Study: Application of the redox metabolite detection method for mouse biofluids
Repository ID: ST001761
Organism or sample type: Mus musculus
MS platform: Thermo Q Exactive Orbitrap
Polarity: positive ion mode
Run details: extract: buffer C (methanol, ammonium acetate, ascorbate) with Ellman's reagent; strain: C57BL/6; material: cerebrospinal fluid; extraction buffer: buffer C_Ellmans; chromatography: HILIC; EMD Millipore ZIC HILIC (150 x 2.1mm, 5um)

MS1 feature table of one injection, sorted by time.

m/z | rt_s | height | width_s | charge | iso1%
223.063 | 8 | 3.2e4 | 15 | - | -
170.092 | 8 | 3.0e4 | 24 | - | -
80.049 | 8 | 2.7e4 | 8 | - | -
370.431 | 10 | 4.8e4 | 140 | - | -
428.336 | 10 | 3.4e4 | 86 | - | -
411.178 | 11 | 2.9e4 | 21 | - | -
300.169 | 14 | 5.1e4 | 50 | - | -
138.091 | 14 | 3.2e4 | 93 | - | -
205.137 | 16 | 3.0e4 | 27 | - | -
142.086 | 16 | 2.8e4 | 15 | - | -
114.094 | 16 | 2.3e4 | 15 | - | -
517.388 | 17 | 4.8e4 | 20 | - | -
574.494 | 17 | 3.5e4 | 59 | - | -
143.118 | 17 | 2.8e4 | 20 | - | -
865.802 | 19 | 4.4e4 | 113 | - | -
665.465 | 19 | 3.4e4 | 11 | - | -
410.186 | 19 | 3.4e4 | 53 | - | -
174.204 | 19 | 3.4e4 | 18 | - | -
654.566 | 20 | 3.2e4 | 26 | - | -
127.075 | 20 | 2.4e4 | 12 | - | -
126.091 | 20 | 2.0e4 | 18 | - | -
355.284 | 22 | 3.2e4 | 20 | - | -
118.068 | 22 | 3.1e4 | 18 | - | -
811.755 | 23 | 3.8e4 | 26 | - | -
835.755 | 23 | 3.2e4 | 11 | - | -
188.129 | 23 | 3.1e4 | 11 | - | -
685.615 | 25 | 3.6e4 | 23 | - | -
198.001 | 25 | 2.2e4 | 9 | - | -
644.508 | 26 | 3.4e4 | 18 | - | -
629.553 | 26 | 3.1e4 | 90 | - | -
139.018 | 26 | 2.8e4 | 20 | - | -
193.122 | 26 | 2.7e4 | 11 | - | -
197.153 | 26 | 2.5e4 | 42 | - | -
244.190 | 26 | 2.5e4 | 20 | - | -
99.055 | 28 | 3.7e4 | 89 | - | -
362.369 | 29 | 3.5e4 | 18 | - | -
139.075 | 29 | 3.0e4 | 12 | - | -
250.891 | 31 | 3.2e4 | 26 | - | -
217.107 | 31 | 3.1e4 | 23 | - | -
220.182 | 31 | 2.7e4 | 39 | - | -
74.104 | 32 | 6.3e4 | 21 | - | -
380.241 | 32 | 4.0e4 | 92 | - | -
682.596 | 32 | 3.5e4 | 96 | - | -
400.254 | 32 | 3.5e4 | 23 | - | -
280.162 | 32 | 3.1e4 | 14 | - | -
111.055 | 32 | 2.6e4 | 15 | - | -
274.910 | 34 | 4.2e4 | 101 | - | -
614.482 | 34 | 3.9e4 | 20 | - | -
150.128 | 34 | 3.2e4 | 41 | - | -
332.999 | 34 | 2.4e4 | 42 | - | -
103.955 | 34 | 2.1e4 | 12 | - | -
164.067 | 35 | 3.5e4 | 84 | - | -
665.464 | 35 | 2.3e4 | 11 | - | -
337.143 | 35 | 2.2e4 | 11 | - | -
312.228 | 37 | 2.8e4 | 59 | - | -
118.065 | 37 | 2.6e4 | 11 | - | -
170.154 | 39 | 2.6e4 | 11 | - | -
738.658 | 39 | 2.6e4 | 14 | - | -
127.075 | 40 | 2.7e4 | 14 | - | -
294.263 | 40 | 2.0e4 | 9 | - | -
136.112 | 42 | 2.9e4 | 9 | - | -
224.185 | 42 | 2.6e4 | 12 | - | -
144.065 | 43 | 2.5e4 | 23 | - | -
151.012 | 45 | 3.2e4 | 30 | - | -
362.369 | 45 | 2.3e4 | 8 | - | -
74.104 | 46 | 5.0e4 | 29 | - | -
588.446 | 46 | 3.1e4 | 41 | - | -
181.122 | 46 | 2.1e4 | 17 | - | -
291.252 | 46 | 2.0e4 | 14 | - | -
167.081 | 48 | 3.6e4 | 45 | - | -
337.296 | 48 | 3.3e4 | 87 | - | -
510.436 | 48 | 2.3e4 | 12 | - | -
811.756 | 49 | 3.3e4 | 62 | - | -
178.131 | 49 | 2.3e4 | 12 | - | -
168.946 | 51 | 4.8e4 | 101 | - | -
183.102 | 51 | 2.9e4 | 60 | - | -
464.143 | 51 | 2.6e4 | 6 | - | -
211.169 | 51 | 2.6e4 | 21 | - | -
200.201 | 51 | 2.5e4 | 26 | - | -
127.087 | 51 | 2.4e4 | 20 | - | -
710.627 | 51 | 2.3e4 | 18 | - | -
322.909 | 52 | 3.3e4 | 24 | - | -
173.119 | 52 | 3.1e4 | 48 | - | -
188.129 | 52 | 2.8e4 | 38 | - | -
121.040 | 54 | 3.6e4 | 87 | - | -
169.122 | 54 | 3.4e4 | 119 | - | -
124.039 | 54 | 2.9e4 | 84 | - | -
445.331 | 54 | 2.9e4 | 18 | - | -
376.059 | 54 | 2.4e4 | 11 | - | -
436.399 | 54 | 2.1e4 | 18 | - | -
520.485 | 55 | 3.1e4 | 44 | - | -
665.465 | 55 | 2.9e4 | 65 | - | -
317.149 | 55 | 2.8e4 | 80 | - | -
118.086 | 55 | 2.7e4 | 53 | - | -
898.781 | 57 | 2.3e4 | 14 | - | -
654.565 | 58 | 4.0e4 | 74 | - | -
839.786 | 58 | 3.0e4 | 50 | - | -
180.159 | 58 | 3.0e4 | 29 | - | -
235.180 | 60 | 3.2e4 | 53 | - | -
304.899 | 60 | 2.7e4 | 14 | - | -
